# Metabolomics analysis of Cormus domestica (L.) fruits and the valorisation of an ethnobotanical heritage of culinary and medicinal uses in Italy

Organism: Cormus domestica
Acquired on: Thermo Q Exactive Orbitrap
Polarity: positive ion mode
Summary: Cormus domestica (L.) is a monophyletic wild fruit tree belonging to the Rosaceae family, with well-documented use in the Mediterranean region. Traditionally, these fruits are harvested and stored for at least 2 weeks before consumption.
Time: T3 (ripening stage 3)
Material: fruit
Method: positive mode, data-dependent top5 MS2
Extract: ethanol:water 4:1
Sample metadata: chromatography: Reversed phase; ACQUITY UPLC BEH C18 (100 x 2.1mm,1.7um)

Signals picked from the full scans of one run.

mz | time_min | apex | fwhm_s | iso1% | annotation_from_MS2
245.078 | 7.58 | 3.6e7 | 4 | 12 |
177.054 | 7.58 | 1.4e7 | 4 | 11 |
149.023 | 7.58 | 1.2e7 | 4 | - |
318.279 | 7.59 | 1.4e7 | 3 | 20 | C21H36NO+
223.096 | 7.59 | 9.5e6 | 4 | 14 |
320.295 | 7.63 | 8.6e6 | 4 | 24 |
116.986 | 7.71 | 3.5e7 | 7 | - |
237.146 | 7.71 | 1.6e7 | 3 | 13 |
158.154 | 7.72 | 4.2e7 | 4 | 10 |
180.136 | 7.72 | 1.7e7 | 4 | 9 |
320.295 | 7.82 | 1.1e7 | 3 | 22 |
318.279 | 7.87 | 1.7e7 | 3 | 23 | C21H36NO+
320.295 | 7.98 | 1.3e7 | 4 | 21 |
116.986 | 8.01 | 3.6e7 | 15 | - |
118.979 | 8.05 | 6.8e6 | 200 | - |
172.169 | 8.06 | 1.2e7 | 4 | 10 | C10H22NO+
183.080 | 8.12 | 2.3e7 | 3 | 14 |
348.326 | 8.13 | 6.6e6 | 7 | 25 | C23H42NO+
318.279 | 8.19 | 2.4e7 | 3 | 22 | C21H36NO+
164.984 | 8.19 | 1.3e7 | 230 | - |
271.188 | 8.21 | 7.9e6 | 4 | 14 |
116.986 | 8.25 | 3.8e7 | 15 | - |
255.156 | 8.25 | 7.0e6 | 4 | 12 |
320.295 | 8.28 | 1.9e7 | 4 | 23 | C21H38NO+
353.230 | 8.31 | 8.0e6 | 5 | 20 |
116.986 | 8.39 | 4.0e7 | 8 | - |
249.182 | 8.40 | 3.2e7 | 3 | 14 |
227.200 | 8.40 | 1.7e7 | 3 | 14 |
320.295 | 8.44 | 2.2e7 | 3 | 23 |
249.146 | 8.46 | 7.7e6 | 4 | 15 |
253.141 | 8.51 | 8.5e6 | 4 | 13 |
245.115 | 8.56 | 7.8e6 | 4 | 13 |
274.274 | 8.65 | 9.6e6 | 4 | 17 |
239.162 | 8.67 | 4.4e7 | 5 | 13 |
116.986 | 8.70 | 4.6e7 | 16 | - |
214.253 | 8.71 | 6.9e7 | 3 | 14 |
346.310 | 8.75 | 8.0e6 | 3 | 23 |
437.194 | 8.78 | 1.3e8 | 4 | 25 |
415.212 | 8.78 | 4.9e7 | 4 | 26 |
432.238 | 8.78 | 4.4e7 | 4 | 27 |
200.237 | 8.78 | 4.4e7 | 4 | 15 | C13H30N+
149.096 | 8.78 | 2.5e7 | 3 | 11 |
453.167 | 8.78 | 1.7e7 | 5 | 28 |
851.397 | 8.78 | 1.2e7 | 3 | 48 |
474.285 | 8.78 | 9.1e6 | 3 | 25 |
460.269 | 8.78 | 8.7e6 | 4 | 26 | C26H38NO6+
230.248 | 8.83 | 4.7e8 | 3 | 15 |
116.986 | 8.83 | 4.6e7 | 10 | - |
459.488 | 8.83 | 2.1e7 | 3 | 31 |
252.229 | 8.83 | 7.4e6 | 3 | - |
320.295 | 8.86 | 2.6e7 | 4 | 23 | C21H38NO+
279.193 | 8.91 | 1.1e7 | 4 | 15 |
140.952 | 8.93 | 8.4e6 | 144 | - |
249.182 | 8.95 | 6.6e6 | 3 | 16 |
299.162 | 8.97 | 7.2e6 | 3 | - | C17H24NaO3+
346.310 | 8.98 | 9.7e6 | 3 | 25 | C23H40NO+
319.224 | 8.98 | 6.8e6 | 4 | 18 |
437.193 | 8.99 | 1.9e7 | 3 | 25 |
335.219 | 9.02 | 2.6e7 | 3 | 17 |
91.054 | 9.02 | 1.2e7 | 2 | - |
304.300 | 9.03 | 2.8e9 | 4 | 22 | C21H38N [M]+
320.294 | 9.03 | 1.2e7 | 4 | 23 | C21H38NO+
91.054 | 9.05 | 2.0e7 | 3 | - |
116.986 | 9.07 | 5.0e7 | 11 | - |
241.177 | 9.07 | 7.4e6 | 3 | - |
511.339 | 9.10 | 2.5e7 | 4 | 33 |
489.357 | 9.10 | 7.5e6 | 4 | 29 |
116.986 | 9.14 | 4.8e7 | 3 | - |
235.169 | 9.16 | 2.3e7 | 3 | 16 | C15H23O2+
348.326 | 9.16 | 7.8e6 | 4 | 25 | C23H42NO+
299.162 | 9.18 | 9.9e6 | 3 | 18 |
277.180 | 9.18 | 8.1e6 | 3 | - |
511.339 | 9.20 | 1.1e7 | 3 | 34 |
365.277 | 9.25 | 8.7e6 | 4 | 19 | C19H38N2O3 [M+Na]+
343.295 | 9.25 | 8.1e6 | 3 | 21 | Lauramidopropyl betaine, C19H38N2O3 [M+H]+
306.279 | 9.25 | 7.9e6 | 3 | - | C20H36NO+
345.203 | 9.26 | 1.7e7 | 3 | 22 |
323.221 | 9.26 | 1.1e7 | 3 | 20 | C19H31O4+
511.339 | 9.28 | 9.0e6 | 3 | - |
335.219 | 9.29 | 6.3e7 | 4 | 18 |
295.227 | 9.29 | 1.3e7 | 3 | 19 |
330.264 | 9.29 | 1.0e7 | 3 | 22 | C18H36NO4+
227.164 | 9.29 | 9.3e6 | 4 | 13 |
365.136 | 9.35 | 1.5e7 | 5 | 21 |
242.284 | 9.39 | 2.5e7 | 4 | 17 | C16H36N+
289.177 | 9.39 | 1.8e7 | 3 | 18 |
249.185 | 9.39 | 1.5e7 | 3 | 17 |
228.268 | 9.44 | 1.6e7 | 3 | 17 | C15H34N+
301.141 | 9.45 | 1.7e8 | 3 | 17 |
279.159 | 9.45 | 7.2e7 | 3 | 15 |
149.023 | 9.45 | 3.0e7 | 3 | 8 |
291.229 | 9.45 | 2.3e7 | 4 | 17 |
269.247 | 9.45 | 1.1e7 | 4 | 19 | C17H33O2+
348.326 | 9.45 | 1.0e7 | 4 | 25 |
163.039 | 9.45 | 7.7e6 | 3 | - |
258.279 | 9.46 | 3.5e8 | 3 | 17 |
345.203 | 9.46 | 1.5e7 | 3 | - |
515.551 | 9.46 | 1.1e7 | 3 | 35 |
305.211 | 9.46 | 9.2e6 | 3 | - | C19H29O3+
289.154 | 9.49 | 2.2e7 | 4 | 13 |
267.172 | 9.49 | 1.4e7 | 3 | 13 |
335.125 | 9.49 | 8.5e6 | 4 | 21 |
316.285 | 9.51 | 2.2e7 | 4 | 19 |
281.172 | 9.52 | 8.5e6 | 3 | 16 |
301.141 | 9.53 | 2.4e8 | 4 | 17 |
279.159 | 9.53 | 1.0e8 | 3 | 17 |
149.023 | 9.53 | 6.3e7 | 3 | 8 |
205.086 | 9.53 | 2.1e7 | 3 | 13 |
163.039 | 9.53 | 1.8e7 | 3 | 10 |
181.049 | 9.53 | 1.5e7 | 4 | 10 |
579.293 | 9.53 | 1.3e7 | 3 | 37 |
317.115 | 9.53 | 6.9e6 | 4 | 19 |
273.182 | 9.55 | 1.4e7 | 3 | 18 |
251.200 | 9.55 | 7.3e6 | 3 | 16 | Sclareolide, C16H26O2 [M+H]+
332.331 | 9.59 | 1.1e9 | 3 | 24 | C23H42N [M]+
383.204 | 9.60 | 2.6e7 | 3 | 19 |
295.167 | 9.60 | 1.1e7 | 4 | 18 |
200.201 | 9.61 | 8.7e6 | 4 | - |
293.209 | 9.64 | 6.8e6 | 4 | 17 |
116.986 | 9.65 | 5.7e7 | 41 | - |
318.300 | 9.71 | 2.8e7 | 3 | 19 |
340.282 | 9.71 | 7.9e6 | 3 | 16 |
326.378 | 9.73 | 6.3e7 | 3 | 24 | C22H48N+
321.240 | 9.73 | 1.1e7 | 3 | 19 |
295.188 | 9.76 | 5.1e7 | 3 | 16 | C15H28NaO4+
273.206 | 9.76 | 2.2e7 | 3 | 15 | C15H29O4+
315.193 | 9.76 | 7.7e6 | 3 | - |
317.209 | 9.79 | 1.2e8 | 3 | 19 |
295.227 | 9.79 | 7.8e7 | 3 | 20 | C18H31O3+
277.216 | 9.79 | 1.8e7 | 3 | 19 | C18H29O2+
269.209 | 9.79 | 9.1e6 | 3 | 15 |
284.331 | 9.80 | 1.0e8 | 4 | 20 | C19H42N+
309.204 | 9.81 | 5.9e7 | 3 | 16 |
199.169 | 9.81 | 1.0e7 | 3 | 13 | C12H23O2+
248.198 | 9.82 | 4.0e7 | 3 | - |
226.216 | 9.82 | 3.9e7 | 3 | - | C14H28NO+
319.224 | 9.85 | 6.9e7 | 3 | 19 |
279.232 | 9.85 | 4.2e7 | 4 | 19 | C18H31O2+
425.215 | 9.89 | 2.3e8 | 3 | 23 |
403.233 | 9.89 | 6.9e7 | 3 | 21 |
463.266 | 9.89 | 6.7e6 | 5 | 23 |
329.159 | 9.89 | 6.7e6 | 2 | - |
361.235 | 9.90 | 1.1e8 | 3 | 21 |
356.279 | 9.90 | 1.8e7 | 3 | - |
286.310 | 9.90 | 1.7e7 | 4 | 21 |
227.128 | 9.92 | 7.7e6 | 4 | - | C12H19O4+
405.261 | 9.93 | 2.9e8 | 3 | 24 |
400.306 | 9.93 | 4.5e7 | 3 | 24 |
383.279 | 9.93 | 2.5e7 | 3 | 26 |
449.287 | 9.94 | 4.2e8 | 3 | 26 |
444.332 | 9.94 | 9.4e7 | 3 | 26 |
427.305 | 9.94 | 3.8e7 | 3 | 25 |
402.357 | 9.94 | 7.1e6 | 4 | - |
493.313 | 9.95 | 4.4e8 | 3 | 29 |
537.340 | 9.95 | 3.9e8 | 4 | 31 |
488.358 | 9.95 | 1.2e8 | 3 | 29 |
471.331 | 9.95 | 5.0e7 | 3 | 29 |
255.143 | 9.95 | 7.3e6 | 3 | - |
553.313 | 9.95 | 6.8e6 | 2 | - |
581.366 | 9.97 | 3.0e8 | 3 | 33 | C30H54NaO9+
576.410 | 9.97 | 2.2e8 | 3 | 33 |
532.384 | 9.97 | 1.9e8 | 3 | 32 |
559.384 | 9.97 | 5.2e7 | 3 | 33 |
515.357 | 9.97 | 5.1e7 | 3 | 29 |
329.208 | 9.97 | 1.8e7 | 4 | - |
299.169 | 9.97 | 1.0e7 | 3 | - |
277.156 | 9.97 | 9.3e6 | 3 | 36 |
360.362 | 9.97 | 7.8e6 | 4 | 25 |
597.339 | 9.97 | 6.8e6 | 3 | 37 |
625.392 | 9.98 | 2.3e8 | 3 | 36 | C32H58NaO10+
669.418 | 9.98 | 1.8e8 | 3 | 38 | C34H62NaO11+
620.437 | 9.98 | 1.7e8 | 3 | 35 | C32H62NO10+
664.462 | 9.98 | 1.1e8 | 3 | 36 | C34H66NO11+
708.489 | 9.98 | 7.7e7 | 3 | 39 |
603.410 | 9.98 | 4.2e7 | 3 | 38 |
647.436 | 9.98 | 3.3e7 | 3 | 40 |
691.462 | 9.98 | 2.3e7 | 4 | 43 |
321.182 | 9.98 | 8.1e6 | 3 | 30 |
343.195 | 9.98 | 7.8e6 | 4 | 34 |
365.208 | 9.98 | 6.8e6 | 4 | 31 |
713.444 | 9.99 | 1.2e8 | 4 | 39 |
757.470 | 9.99 | 7.6e7 | 3 | 40 |
390.230 | 9.99 | 4.5e7 | 4 | 46 |
801.496 | 9.99 | 3.8e7 | 3 | 47 |
752.515 | 9.99 | 3.7e7 | 4 | 46 |
796.541 | 9.99 | 2.0e7 | 3 | 43 | C40H78NO14+
845.522 | 9.99 | 1.7e7 | 3 | 48 |
368.217 | 9.99 | 1.6e7 | 3 | 36 |
735.488 | 9.99 | 1.5e7 | 3 | 43 |
387.752 | 9.99 | 1.1e7 | 4 | 38 |
779.514 | 9.99 | 8.4e6 | 3 | 47 |
840.567 | 9.99 | 8.0e6 | 4 | 58 |
889.549 | 9.99 | 6.7e6 | 4 | 50 |
412.243 | 10.00 | 6.1e7 | 4 | 44 |
434.256 | 10.00 | 5.7e7 | 3 | 47 |
456.269 | 10.00 | 4.0e7 | 3 | 49 |
431.778 | 10.00 | 2.7e7 | 4 | 45 |
478.282 | 10.00 | 2.4e7 | 3 | 54 |
409.765 | 10.00 | 2.2e7 | 4 | 46 |
453.791 | 10.00 | 2.1e7 | 3 | 50 |
475.804 | 10.00 | 1.3e7 | 3 | 56 |
500.295 | 10.00 | 1.0e7 | 3 | 56 |
497.817 | 10.00 | 6.7e6 | 3 | 55 |
495.344 | 10.04 | 1.1e7 | 4 | 32 |
116.986 | 10.10 | 5.6e7 | 5 | - |
333.276 | 10.12 | 1.5e7 | 3 | 21 |
116.986 | 10.15 | 5.7e7 | 9 | - |
228.232 | 10.22 | 2.1e8 | 3 | 14 | C14H29NO [M+H]+
250.214 | 10.22 | 1.5e8 | 3 | 15 |
495.344 | 10.23 | 3.2e7 | 3 | 33 |
473.362 | 10.23 | 6.6e6 | 3 | 30 |
300.230 | 10.24 | 1.3e8 | 5 | 19 |
278.248 | 10.24 | 6.1e7 | 5 | 19 | C18H32NO+
388.393 | 10.26 | 2.3e7 | 3 | 29 |
363.287 | 10.26 | 7.4e6 | 4 | 24 |
477.333 | 10.28 | 1.8e7 | 3 | 31 |
365.266 | 10.28 | 8.5e6 | 7 | 21 |
385.292 | 10.30 | 1.2e7 | 5 | 21 |
341.266 | 10.30 | 8.6e6 | 5 | 22 |
429.318 | 10.31 | 1.2e7 | 4 | 23 |
473.344 | 10.31 | 7.6e6 | 5 | 26 |
276.230 | 10.32 | 6.2e8 | 3 | 17 |
254.248 | 10.32 | 5.6e8 | 2 | 17 |
338.200 | 10.32 | 1.8e7 | 2 | 17 |
529.470 | 10.34 | 1.6e7 | 2 | - |
104.107 | 10.35 | 3.0e7 | 3 | - |
520.339 | 10.35 | 1.3e7 | 3 | 32 | LPC 18:2, C26H50NO7P [M+H]+
542.321 | 10.35 | 8.7e6 | 3 | 29 |
116.986 | 10.36 | 5.9e7 | 7 | - |
333.240 | 10.36 | 1.5e7 | 8 | 21 |
478.292 | 10.36 | 8.6e6 | 3 | - |
242.248 | 10.38 | 5.3e7 | 3 | 16 |
264.230 | 10.38 | 4.5e7 | 3 | 15 |
84.960 | 10.39 | 1.1e7 | 101 | - |
367.281 | 10.39 | 7.9e6 | 6 | 20 |
425.287 | 10.39 | 7.2e6 | 3 | 24 |
297.240 | 10.42 | 1.7e7 | 3 | 18 |
335.255 | 10.42 | 1.4e7 | 4 | 20 |
341.266 | 10.42 | 1.2e7 | 4 | 19 |
90.977 | 10.42 | 1.2e7 | 30 | - |
385.292 | 10.43 | 8.2e6 | 3 | 21 |
242.248 | 10.44 | 2.6e7 | 3 | - |
264.230 | 10.44 | 2.3e7 | 3 | - |
337.235 | 10.46 | 1.7e7 | 6 | 20 |
302.245 | 10.48 | 1.1e9 | 3 | 19 |
280.263 | 10.48 | 6.7e8 | 3 | 19 | C18H34NO+
263.237 | 10.48 | 3.5e7 | 3 | 20 | C18H31O+
364.215 | 10.48 | 2.6e7 | 3 | 21 |
559.519 | 10.48 | 1.6e7 | 2 | - | C36H67N2O2+
325.321 | 10.48 | 1.4e7 | 3 | 21 |
370.232 | 10.48 | 1.4e7 | 3 | 20 |
581.501 | 10.48 | 1.3e7 | 3 | 34 | C36H66N2NaO2+
311.255 | 10.48 | 1.2e7 | 6 | 20 |
318.219 | 10.48 | 1.1e7 | 4 | 23 |
245.226 | 10.48 | 6.7e6 | 3 | - |
399.308 | 10.51 | 2.3e7 | 5 | 25 |
355.282 | 10.51 | 2.2e7 | 5 | 22 |
443.334 | 10.51 | 2.1e7 | 6 | 26 |
487.360 | 10.51 | 1.2e7 | 6 | 30 |
531.386 | 10.51 | 7.4e6 | 6 | 31 |
104.107 | 10.52 | 4.9e7 | 3 | 6 | C5H14NO+
496.339 | 10.52 | 2.5e7 | 3 | 25 | LPC 16:0, C24H50NO7P [M+H]+
518.321 | 10.52 | 1.8e7 | 3 | 26 | LPC 16:0, C24H50NO7P [M+Na]+
290.245 | 10.54 | 1.3e8 | 3 | 19 |
268.263 | 10.54 | 1.1e8 | 3 | 17 | C17H34NO+
454.292 | 10.54 | 1.7e7 | 3 | 25 | LPE 16:0, C21H44NO7P [M+H]+
476.274 | 10.54 | 9.9e6 | 3 | - | LPE 16:0, C21H44NO7P [M+Na]+
337.271 | 10.54 | 8.9e6 | 4 | 23 |
116.986 | 10.58 | 5.9e7 | 14 | - |
375.323 | 10.58 | 1.0e7 | 3 | 25 |
75.044 | 10.58 | 9.3e6 | 43 | - |
377.266 | 10.59 | 4.0e7 | 3 | 24 |
104.107 | 10.59 | 2.8e7 | 3 | - |
522.355 | 10.59 | 7.3e6 | 2 | 31 | LPC 18:1, C26H52NO7P [M+H]+
116.986 | 10.63 | 6.1e7 | 11 | - |
328.261 | 10.63 | 9.9e6 | 5 | 22 |
439.357 | 10.63 | 9.4e6 | 3 | 29 |
311.255 | 10.63 | 6.6e6 | 3 | - |
278.245 | 10.64 | 4.4e8 | 2 | 17 |
256.263 | 10.64 | 3.8e8 | 2 | 17 | Palmitamide, C16H33NO [M+H]+
87.080 | 10.64 | 2.8e7 | 30 | - | C5H11O+
340.216 | 10.64 | 9.5e6 | 2 | - |
335.255 | 10.66 | 1.1e7 | 3 | 19 |
90.976 | 10.68 | 1.5e7 | 14 | - |
369.297 | 10.70 | 1.4e7 | 4 | 20 |
413.323 | 10.70 | 1.2e7 | 5 | 24 |
457.349 | 10.70 | 1.0e7 | 6 | 27 |
268.263 | 10.71 | 7.8e6 | 4 | - |
304.261 | 10.72 | 3.2e9 | 3 | 20 |
282.279 | 10.72 | 2.8e9 | 3 | 19 |
563.551 | 10.72 | 3.6e8 | 3 | 39 | C36H71N2O2+
585.532 | 10.72 | 1.6e8 | 3 | 41 |
366.231 | 10.72 | 3.8e7 | 4 | 18 |
372.248 | 10.72 | 2.5e7 | 4 | 22 |
265.252 | 10.72 | 2.3e7 | 3 | 18 | C18H33O+
327.336 | 10.72 | 2.1e7 | 4 | 19 |
320.234 | 10.72 | 1.4e7 | 4 | 23 |
390.198 | 10.72 | 1.1e7 | 4 | 24 |
353.266 | 10.76 | 6.5e7 | 3 | 20 |
270.279 | 10.76 | 4.6e7 | 2 | 18 |
292.261 | 10.76 | 4.4e7 | 2 | 18 |
87.080 | 10.76 | 3.3e7 | 5 | - | C5H11O+
379.282 | 10.81 | 6.9e7 | 2 | 23 |
330.276 | 10.81 | 2.0e7 | 3 | 21 |
308.294 | 10.81 | 8.1e6 | 2 | 22 |
318.276 | 10.88 | 1.7e7 | 4 | 20 |
296.295 | 10.89 | 8.6e6 | 4 | 18 | C19H38NO+
75.044 | 10.91 | 1.1e7 | 21 | - |
494.565 | 10.92 | 1.9e7 | 3 | 36 | C34H72N+
116.986 | 10.95 | 6.6e7 | 10 | - |
90.976 | 10.95 | 1.8e7 | 17 | - |
647.569 | 10.96 | 1.3e7 | 2 | 39 |
413.302 | 10.96 | 9.1e6 | 5 | 26 |
306.277 | 10.99 | 2.3e7 | 2 | 19 |
284.295 | 10.99 | 1.4e7 | 2 | 18 |
413.266 | 11.03 | 4.5e8 | 4 | 26 |
391.284 | 11.03 | 1.9e8 | 3 | 26 |
803.543 | 11.03 | 5.5e7 | 2 | 50 |
450.357 | 11.03 | 3.2e7 | 4 | 30 |
149.023 | 11.03 | 2.9e7 | 3 | 9 |
436.342 | 11.03 | 2.4e7 | 3 | 28 |
332.292 | 11.03 | 1.3e7 | 3 | - |
310.310 | 11.03 | 1.2e7 | 3 | 21 |
429.240 | 11.03 | 1.2e7 | 3 | 25 |
163.039 | 11.03 | 9.6e6 | 4 | - |
481.253 | 11.03 | 9.6e6 | 3 | 30 |
464.373 | 11.03 | 8.6e6 | 3 | 31 |
181.049 | 11.03 | 7.8e6 | 3 | - |
522.597 | 11.04 | 4.5e7 | 3 | 40 |
783.574 | 11.04 | 4.4e7 | 2 | 50 |
393.297 | 11.05 | 4.2e8 | 3 | 24 |
371.316 | 11.05 | 1.2e8 | 3 | 23 | Di(2-ethylhexyl) adipate, C22H42O4 [M+H]+
87.080 | 11.05 | 3.9e7 | 3 | - | C5H11O+
763.605 | 11.05 | 3.6e7 | 3 | - | C44H84NaO8+
388.342 | 11.05 | 1.6e7 | 3 | - | C22H46NO4+
416.373 | 11.05 | 1.3e7 | 3 | 32 |
409.271 | 11.05 | 8.0e6 | 3 | 21 |
461.285 | 11.05 | 7.3e6 | 3 | - |
381.297 | 11.08 | 1.2e7 | 3 | 22 |
87.080 | 11.11 | 4.8e7 | 6 | - | C5H11O+
471.271 | 11.11 | 3.2e7 | 3 | 27 | C26H40NaO6+
449.289 | 11.11 | 7.5e6 | 3 | 26 | C26H41O6+
550.628 | 11.15 | 3.3e7 | 3 | 40 |
116.986 | 11.17 | 7.2e7 | 6 | - |
419.315 | 11.26 | 8.7e6 | 6 | 25 | C26H43O4+
441.297 | 11.28 | 3.0e7 | 8 | 28 |
90.977 | 11.32 | 2.5e7 | 24 | - |
360.323 | 11.32 | 2.2e7 | 3 | 23 |
338.341 | 11.32 | 8.8e6 | 3 | - | FA 22:1 amide, C22H43NO [M+H]+
116.986 | 11.36 | 7.9e7 | 12 | - |
87.080 | 11.49 | 5.7e7 | 15 | - | C5H11O+
449.360 | 11.49 | 5.5e7 | 4 | 27 |
116.986 | 11.52 | 8.4e7 | 10 | - |
87.080 | 11.52 | 5.5e7 | 6 | - | C5H11O+
90.977 | 11.62 | 2.7e7 | 17 | - |
133.034 | 11.63 | 4.8e7 | 53 | - |
116.986 | 11.66 | 8.2e7 | 7 | - |
116.986 | 11.75 | 8.4e7 | 6 | - |
205.068 | 11.79 | 1.3e7 | 187 | 7 |
133.034 | 11.82 | 5.5e7 | 11 | - |
116.986 | 11.83 | 8.9e7 | 9 | - |
87.080 | 11.84 | 5.1e7 | 7 | - | C5H11O+
87.080 | 11.96 | 5.4e7 | 6 | - | C5H11O+
116.986 | 11.99 | 9.2e7 | 9 | - |
87.080 | 11.99 | 5.6e7 | 7 | - | C5H11O+
133.034 | 12.00 | 5.9e7 | 14 | - |
569.382 | 12.03 | 1.7e8 | 3 | 37 |
547.399 | 12.03 | 5.8e7 | 3 | 36 |
606.472 | 12.03 | 8.9e6 | 3 | 33 |
637.368 | 12.03 | 7.3e6 | 3 | 39 |
497.396 | 12.06 | 2.8e7 | 3 | 31 |
685.435 | 12.06 | 8.3e6 | 4 | 46 |
116.986 | 12.11 | 9.2e7 | 3 | - |
133.034 | 12.11 | 6.3e7 | 3 | - |
87.080 | 12.11 | 5.0e7 | 7 | - | C5H11O+
90.977 | 12.14 | 3.2e7 | 17 | - |
116.986 | 12.21 | 9.3e7 | 8 | - |
133.034 | 12.23 | 6.6e7 | 8 | - |
116.986 | 12.32 | 9.6e7 | 5 | - |
90.977 | 12.34 | 3.2e7 | 10 | - |
133.034 | 12.40 | 7.1e7 | 15 | - |
87.080 | 12.44 | 5.2e7 | 3 | - | C5H11O+
87.080 | 12.46 | 5.3e7 | 4 | - | C5H11O+
203.052 | 12.49 | 8.0e7 | 192 | - |
158.964 | 12.56 | 1.3e7 | 118 | 3 |
116.986 | 12.57 | 1.0e8 | 5 | - |
133.034 | 12.57 | 7.5e7 | 5 | - |
87.080 | 12.57 | 5.4e7 | 13 | - | C5H11O+
226.951 | 12.57 | 2.7e7 | 116 | - |
301.141 | 12.57 | 1.3e7 | 129 | - |
90.977 | 12.63 | 3.3e7 | 20 | - |
74.096 | 12.63 | 2.4e7 | 143 | - |
102.128 | 12.63 | 1.8e7 | 142 | - | C6H16N+
88.112 | 12.63 | 1.3e7 | 140 | - |
130.159 | 12.66 | 1.3e7 | 187 | - |
553.459 | 12.70 | 4.4e7 | 4 | 39 |
569.432 | 12.70 | 9.7e6 | 4 | 41 |
133.034 | 12.72 | 7.9e7 | 14 | - |
90.977 | 12.75 | 3.1e7 | 10 | - |
90.977 | 12.78 | 3.1e7 | 16 | - |
